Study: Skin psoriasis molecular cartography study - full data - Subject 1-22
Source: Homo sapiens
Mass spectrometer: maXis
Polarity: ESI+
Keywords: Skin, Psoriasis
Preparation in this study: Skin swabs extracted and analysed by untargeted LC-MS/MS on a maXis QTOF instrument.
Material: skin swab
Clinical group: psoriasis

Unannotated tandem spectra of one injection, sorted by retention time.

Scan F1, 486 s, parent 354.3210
75.0285:3 78.0008:4 95.0885:3 97.0448:7 99.0632:5 101.0449:3 117.0713:7 123.1154:3 127.1015:3 131.0903:8 147.0902:3 182.0856:3 313.2915:24 314.3015:5 329.2844:4 331.3010:90 332.3066:25 333.3116:6 349.3127:6 350.3203:3 354.3180:100

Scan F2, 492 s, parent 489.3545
95.0922:3 149.0934:11 233.1137:53 235.1219:9 322.3213:6 359.1747:12 364.0838:7 447.2632:6 471.3376:18 471.3699:9 472.2651:8 481.2623:4 487.2762:11 487.3795:7 489.3506:100

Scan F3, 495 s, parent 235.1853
86.0966:24 133.0846:3 143.0779:3 147.0131:2 154.0964:2 176.0403:3 235.1815:100

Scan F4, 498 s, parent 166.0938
107.0566:9 123.0872:17 124.0893:100

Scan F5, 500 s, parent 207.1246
80.9479:18 149.9880:5 165.1102:100 166.0953:40 166.1146:48 190.2117:10 194.1362:13 207.1210:55

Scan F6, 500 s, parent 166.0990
120.0863:5 124.0900:18 125.0857:12 126.0694:6 132.1134:6 166.0972:100

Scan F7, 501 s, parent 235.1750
86.0962:25 158.0918:6 207.1570:6 235.1788:100

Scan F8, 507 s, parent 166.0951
109.0336:5 124.0853:9 125.0758:6 126.0739:4 166.0987:100

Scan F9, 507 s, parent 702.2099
117.0899:35 223.0653:43 233.1727:21 250.1519:13 266.9993:19 285.0158:15 286.0003:20 297.0869:19 298.0794:14 299.0620:49 300.0643:16 355.0704:44 356.0672:16 359.0354:22 371.1034:100 372.1146:19 373.0746:13 397.2298:16 415.2356:19 429.0916:34 430.0967:14 445.1345:24

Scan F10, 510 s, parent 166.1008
120.0573:2 124.0887:20 125.0900:3 148.0906:2 166.0990:100

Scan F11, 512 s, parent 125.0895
107.0575:5 109.0474:12 125.0861:100

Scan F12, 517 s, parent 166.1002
124.0892:17 125.0668:1 148.0887:2 166.0974:100

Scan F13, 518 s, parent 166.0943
110.0977:4 124.0882:32 125.0893:4 148.0871:6 166.0976:100

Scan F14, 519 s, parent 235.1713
86.0973:100 87.0982:15 192.1094:14 195.0460:6

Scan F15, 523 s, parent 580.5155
101.0738:13 114.1346:12 117.0900:10 125.1337:11 127.1551:12 175.1262:15 176.1359:12 193.1374:12 197.2297:23 233.1693:36 255.2720:48 291.2162:14 298.3516:11 313.3073:20 314.3187:35 349.1570:12 389.3504:11 429.3748:11 563.4941:100 564.4922:50 565.4978:17 580.5212:94

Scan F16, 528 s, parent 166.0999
80.9486:3 105.0555:2 124.0883:30 125.0873:3 166.0976:100

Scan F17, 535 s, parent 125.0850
108.0657:6 125.0850:100

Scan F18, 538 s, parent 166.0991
83.0615:2 85.0383:2 124.0851:17 125.0767:2 151.0141:2 166.0973:100

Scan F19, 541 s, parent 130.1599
130.0486:14 130.1597:100 130.1837:3

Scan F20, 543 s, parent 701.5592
86.0931:1 99.0850:1 103.0759:2 117.0948:3 133.0869:2 173.1185:1 189.1049:1 233.1790:4 266.8590:1 271.1493:1 313.1978:1 313.3094:1 349.2514:1 359.0365:1 370.0916:1 476.9709:2 531.2554:1 584.4305:2 698.5975:3 699.5525:1 699.6782:1 701.5539:100

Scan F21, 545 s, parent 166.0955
124.0900:19 125.0688:5 166.0978:100

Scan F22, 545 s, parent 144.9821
85.0634:10 103.9583:12 104.0455:10 121.9665:100 122.0137:10 123.9843:4 131.9712:9 144.9809:60

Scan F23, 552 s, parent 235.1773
86.1012:13 127.1138:4 168.0302:3 190.0173:2 192.0832:3 218.0974:2 235.1796:100

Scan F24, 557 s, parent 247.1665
80.9507:21 124.0881:100 176.0738:11 188.1106:19 189.0600:19 189.0796:9 206.1423:31

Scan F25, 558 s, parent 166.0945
124.0859:100 127.1194:7 149.0845:25 149.1097:7 151.0143:21

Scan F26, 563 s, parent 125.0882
83.0588:7 125.0862:100

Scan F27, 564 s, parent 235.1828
86.0968:17 105.0365:2 107.0603:1 125.0595:5 148.0157:3 191.0948:3 219.2112:3 235.1821:100

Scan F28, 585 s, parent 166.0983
124.0875:24 125.0807:6 148.0920:2 166.0973:100

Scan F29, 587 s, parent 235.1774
86.0977:13 104.0058:3 168.0407:7 235.1806:100

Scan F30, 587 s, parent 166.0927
109.0042:43 124.0851:100 125.0658:59 137.0647:25

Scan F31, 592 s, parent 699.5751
115.0754:1 168.0367:1 199.1022:1 335.2721:1 335.9747:1 369.1273:1 373.2351:1 389.2445:1 408.7627:1 436.0318:1 505.3306:1 517.9230:1 528.0709:1 553.0457:1 554.9908:1 628.9826:1 645.4706:1 673.4200:1 687.9320:1 697.5613:1 697.5965:1 699.5747:100
